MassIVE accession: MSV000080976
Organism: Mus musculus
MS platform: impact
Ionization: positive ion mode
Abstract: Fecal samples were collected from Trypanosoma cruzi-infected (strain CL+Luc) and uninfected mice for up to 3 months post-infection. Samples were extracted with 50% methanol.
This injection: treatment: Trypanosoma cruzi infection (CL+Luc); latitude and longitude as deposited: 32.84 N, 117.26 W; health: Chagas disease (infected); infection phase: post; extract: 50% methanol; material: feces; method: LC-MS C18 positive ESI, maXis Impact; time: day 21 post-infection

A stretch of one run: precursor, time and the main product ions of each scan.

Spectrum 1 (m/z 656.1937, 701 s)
117.096 4
395.254 4
409.266 4
431.279 4
438.295 5
447.295 5
453.294 4
460.300 4
467.314 5
482.318 5
489.331 4
490.323 3
496.331 7
496.836 4
497.322 4
511.337 4
525.349 5
525.853 3
540.864 3
547.369 3
554.873 4
563.370 4
569.380 5
583.396 3
612.412 3
621.416 4
652.937 3
656.192 100

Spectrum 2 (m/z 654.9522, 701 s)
117.094 78
389.250 56
409.272 53
424.274 80
431.284 65
438.294 96
447.293 61
460.302 54
467.313 52
468.308 63
476.300 55
482.317 61
489.323 69
496.831 57
505.329 55
518.340 52
525.352 100
554.377 80
554.876 54
569.376 54
570.381 54
583.398 77
593.381 60
621.412 60
627.421 54
651.436 60
652.452 65
652.690 71

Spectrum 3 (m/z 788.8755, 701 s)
99.085 4
117.095 6
157.126 4
175.138 4
233.178 4
388.248 4
389.254 4
409.270 5
417.265 3
438.293 4
446.287 4
447.295 5
475.311 5
475.809 4
496.335 4
504.333 5
505.335 4
554.369 3
562.371 4
563.376 3
621.421 4
679.459 3
737.501 4
740.175 4
740.508 4
753.496 4
785.519 4
788.876 100

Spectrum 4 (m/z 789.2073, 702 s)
99.084 3
117.095 4
157.128 4
186.130 3
388.250 3
389.255 3
409.271 3
417.267 4
438.291 5
446.289 5
447.295 3
467.312 3
475.311 5
496.336 2
504.331 5
505.338 4
533.355 4
562.375 3
563.379 3
591.396 4
679.462 4
695.463 3
725.504 2
725.839 3
737.498 4
740.516 3
753.495 3
789.210 100

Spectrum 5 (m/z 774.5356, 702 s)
117.095 4
175.136 4
380.247 4
389.254 3
409.268 4
419.265 4
424.277 5
438.291 4
438.789 4
447.297 4
453.297 6
467.314 5
482.316 5
496.335 3
511.336 4
540.363 3
554.375 3
569.376 3
598.404 3
621.421 3
709.475 4
725.501 10
725.837 10
726.171 7
726.509 4
755.185 3
767.513 4
774.534 100

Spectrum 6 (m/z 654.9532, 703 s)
117.096 37
157.124 47
371.241 43
380.244 59
395.251 42
409.268 47
424.274 78
438.292 43
447.297 48
467.312 78
467.810 44
482.319 48
489.328 57
489.832 40
496.332 74
497.338 38
504.325 37
505.334 49
518.352 39
525.354 100
525.857 45
540.365 51
554.371 38
563.364 41
605.410 56
621.416 40
652.429 47
652.934 38

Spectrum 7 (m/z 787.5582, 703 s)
117.096 90
157.127 49
175.137 100
388.247 74
389.255 52
409.267 45
417.270 72
438.290 48
446.286 65
447.298 63
467.310 61
475.310 60
496.334 52
504.328 50
505.333 54
525.350 55
562.374 60
563.379 62
591.400 53
621.419 47
679.464 57
695.456 48
737.508 56
740.170 57
784.211 42
784.524 42
785.513 69
786.018 64

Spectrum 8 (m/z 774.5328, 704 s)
117.095 4
175.137 3
380.248 4
395.255 4
409.269 5
419.263 3
424.275 3
438.287 4
447.295 4
453.298 4
453.796 3
467.311 4
482.317 4
482.820 3
496.331 3
511.336 5
525.357 4
540.359 3
540.862 3
554.371 3
569.382 3
651.436 3
709.477 3
725.498 6
725.834 9
726.169 5
767.514 3
774.534 100

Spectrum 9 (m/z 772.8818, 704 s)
99.085 35
115.079 45
117.095 55
157.126 33
175.137 50
226.957 50
409.270 39
419.264 38
424.274 54
438.290 53
447.293 39
453.294 39
467.316 60
482.317 49
496.331 45
505.336 39
511.339 37
540.357 41
563.377 38
621.422 36
709.466 33
725.501 100
725.832 91
726.165 63
737.503 44
767.513 42
769.527 46
769.856 52

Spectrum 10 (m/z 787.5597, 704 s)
99.086 52
115.080 44
117.095 97
175.139 81
186.128 48
389.254 64
409.272 68
417.268 68
438.291 74
446.289 85
447.296 60
467.309 52
475.311 52
496.336 72
504.333 100
505.336 68
525.349 46
533.352 73
554.377 44
562.372 45
591.396 62
621.421 79
679.465 68
725.841 52
737.509 52
740.178 64
740.507 44
786.021 75

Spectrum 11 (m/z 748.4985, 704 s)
725.501 88
725.836 100
726.169 63
726.507 40
726.839 14
727.176 7
728.749 4
744.501 5
744.842 36
745.179 40
745.514 17
745.853 9
746.184 5
746.524 4

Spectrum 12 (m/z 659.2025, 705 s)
644.934 5
655.941 43
656.192 100
656.444 68
656.694 37
656.945 15
657.193 9
659.203 42
